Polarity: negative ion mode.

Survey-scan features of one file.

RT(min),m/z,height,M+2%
10.19,101.936,1.3e1,-
10.21,485.279,4.5e1,-
10.21,102.951,4.2e1,-
10.21,114.942,1.7e1,-
10.21,187.860,1.5e1,-
10.21,253.094,1.0e1,-
10.22,630.202,1.2e1,-
10.23,173.875,2.3e1,-
10.23,178.982,1.1e1,-
10.23,112.987,8.1e0,-
10.25,127.872,1.0e1,-
10.26,134.989,1.2e1,-
10.26,125.878,9.1e0,-
10.27,125.933,3.5e1,-
10.27,262.856,1.3e1,-
10.27,215.869,9.1e0,-
10.27,117.933,3.6e1,-
10.30,206.973,2.7e1,-
10.31,137.012,3.7e1,-
10.31,272.793,1.7e1,-
10.31,189.858,1.0e1,-
10.32,144.928,3.4e1,-
10.32,249.186,3.2e1,-
10.33,162.987,1.8e1,-
10.33,183.022,1.1e1,-
10.33,134.992,1.0e1,-
10.33,190.927,9.1e0,-
10.33,145.930,2.0e1,-
10.34,187.855,1.2e1,-
10.35,206.977,2.1e1,-
10.35,101.943,1.3e1,-
10.37,114.939,2.5e1,-
10.37,127.942,8.5e0,-
10.38,134.988,1.2e1,-
10.38,137.012,3.1e1,-
10.38,134.896,1.9e1,-
10.44,187.863,1.4e1,-
10.44,113.930,1.0e1,-
10.44,173.873,2.5e1,-
10.45,114.937,1.5e1,-
10.46,206.972,2.1e1,-
10.47,216.852,8.4e0,-
10.48,145.934,2.3e1,-
10.49,675.368,5.9e1,-
10.51,721.370,4.2e1,-
10.51,206.976,2.3e1,-
10.51,114.940,1.8e1,-
10.51,187.857,1.2e1,-
10.52,112.990,9.1e0,-
10.53,200.860,1.0e1,-
10.56,117.930,3.3e1,-
10.56,136.899,8.5e0,-
10.57,721.356,3.5e1,-
10.57,114.936,2.1e1,-
10.58,190.931,1.2e1,-
10.58,113.930,9.1e0,-
10.59,174.874,1.9e1,-
10.60,262.865,1.4e1,-
10.63,200.866,1.2e1,-
10.63,178.978,9.1e0,-
10.64,274.796,1.1e1,-
10.65,134.897,2.3e1,-
10.65,101.936,1.9e1,-
10.65,172.870,1.7e1,-
10.66,187.851,1.2e1,-
10.66,218.874,1.0e1,-
10.66,287.781,1.0e1,-
10.67,175.872,8.1e0,-
10.69,127.875,1.1e1,-
10.69,113.928,8.1e0,-
10.70,162.987,2.0e1,-
10.70,217.865,1.4e1,-
10.71,134.990,1.2e1,-
10.72,135.905,8.1e0,-
10.73,418.977,2.0e1,-
10.73,136.897,1.3e1,-
10.75,190.930,1.4e1,-
10.76,145.929,2.1e1,-
10.76,146.945,1.9e1,-
10.77,206.976,2.9e1,-
10.78,102.950,3.3e1,-
10.81,135.898,8.1e0,-
10.82,272.791,1.5e1,-
10.82,218.874,1.1e1,-
10.83,137.011,3.8e1,-
10.84,125.931,4.0e1,-
10.84,134.990,1.3e1,-
10.85,199.856,2.1e1,-
10.85,118.935,2.1e1,-
10.86,418.976,2.8e1,-
10.86,199.850,1.8e1,-
10.86,174.876,1.6e1,-
10.86,187.991,9.1e0,-
10.86,188.863,9.0e0,-
10.87,112.987,1.1e1,-
10.88,173.875,1.9e1,-
10.88,135.900,8.1e0,-
10.90,136.888,8.5e0,-
10.92,114.937,2.1e1,-
10.93,206.976,2.7e1,-
10.93,134.987,1.3e1,-
10.93,297.163,1.2e1,-
10.93,118.993,1.1e1,-
10.94,136.900,1.1e1,-
10.95,146.939,2.0e1,-
10.96,114.934,1.6e1,-
10.97,102.951,3.3e1,-
10.98,113.934,8.4e0,-
10.98,134.994,1.5e1,-
10.98,265.155,1.2e1,-
11.01,101.942,1.3e1,-
11.01,113.928,1.1e1,-
11.03,198.866,1.1e1,-
11.03,190.927,9.9e0,-
11.04,178.978,1.4e1,-
11.04,118.928,1.5e1,-
11.05,145.932,2.7e1,-
11.05,262.868,1.4e1,-
11.05,112.987,9.1e0,-
11.07,134.897,3.1e1,-
11.08,114.938,2.2e1,-
11.08,178.982,1.2e1,-
11.09,173.877,2.1e1,-
11.11,189.863,1.0e1,-
11.12,200.857,1.5e1,-
11.12,136.898,9.1e0,-
11.14,176.863,8.4e0,-
11.15,174.875,2.1e1,-
11.15,187.857,1.3e1,-
11.15,102.950,3.6e1,-
11.15,118.928,1.3e1,-
11.18,118.997,1.2e1,-
11.20,173.873,2.1e1,-
11.20,178.982,1.2e1,-
11.21,621.431,1.7e1,-
11.21,103.921,1.6e1,-
11.23,262.863,1.1e1,-
11.24,125.931,4.2e1,-
11.25,485.274,1.3e1,-
11.26,101.940,1.7e1,-
11.26,118.930,1.5e1,-
11.26,134.991,1.2e1,-
11.26,125.877,1.1e1,-
11.27,144.927,4.6e1,-
11.28,118.999,9.1e0,-
11.30,172.868,1.6e1,-
11.30,621.443,1.1e1,-
11.32,199.858,1.9e1,-
11.34,162.985,1.6e1,-
11.35,145.930,2.0e1,-
11.35,189.873,8.2e0,-
11.37,262.873,1.3e1,-
11.37,126.938,9.0e0,-
11.38,142.934,8.1e0,-
11.39,174.869,1.8e1,-
11.39,200.861,1.1e1,-
11.40,137.013,3.3e1,-
11.40,145.934,1.6e1,-
11.40,134.989,1.2e1,-
11.41,206.978,2.2e1,-
11.42,505.264,1.4e1,-
11.43,118.928,2.0e1,-
11.44,117.931,4.7e1,-
11.44,216.860,1.5e1,-
11.46,199.860,2.3e1,-
11.46,621.432,1.4e1,-
11.49,297.154,2.0e1,-
11.49,187.859,1.5e1,-
11.49,101.938,1.4e1,-
11.49,287.789,1.1e1,-
11.50,145.930,1.7e1,-
11.50,178.980,1.6e1,-
11.51,154.941,1.0e1,-
11.52,206.975,2.3e1,-
11.52,113.928,1.1e1,-
11.53,102.950,3.8e1,-
11.53,200.858,1.8e1,-
11.54,103.924,1.4e1,-
11.54,485.301,1.3e1,-
11.58,485.283,2.0e1,-
11.59,199.856,2.7e1,-
11.59,559.306,1.0e1,-
11.62,216.856,1.6e1,-
11.63,709.489,1.0e1,-
11.64,178.980,1.2e1,-
11.64,137.011,3.5e1,-
11.64,621.434,1.3e1,-
11.65,114.936,2.3e1,-
11.65,146.943,1.7e1,-
11.65,126.934,1.0e1,-
11.66,174.870,1.9e1,-
11.66,112.987,1.1e1,-
11.68,118.930,1.9e1,-
11.69,187.857,8.9e0,-
11.71,206.979,2.3e1,-
11.72,146.946,1.6e1,-
11.72,485.280,1.4e1,-
11.72,190.929,1.2e1,-
11.73,145.930,1.5e1,-
11.73,136.896,1.1e1,-
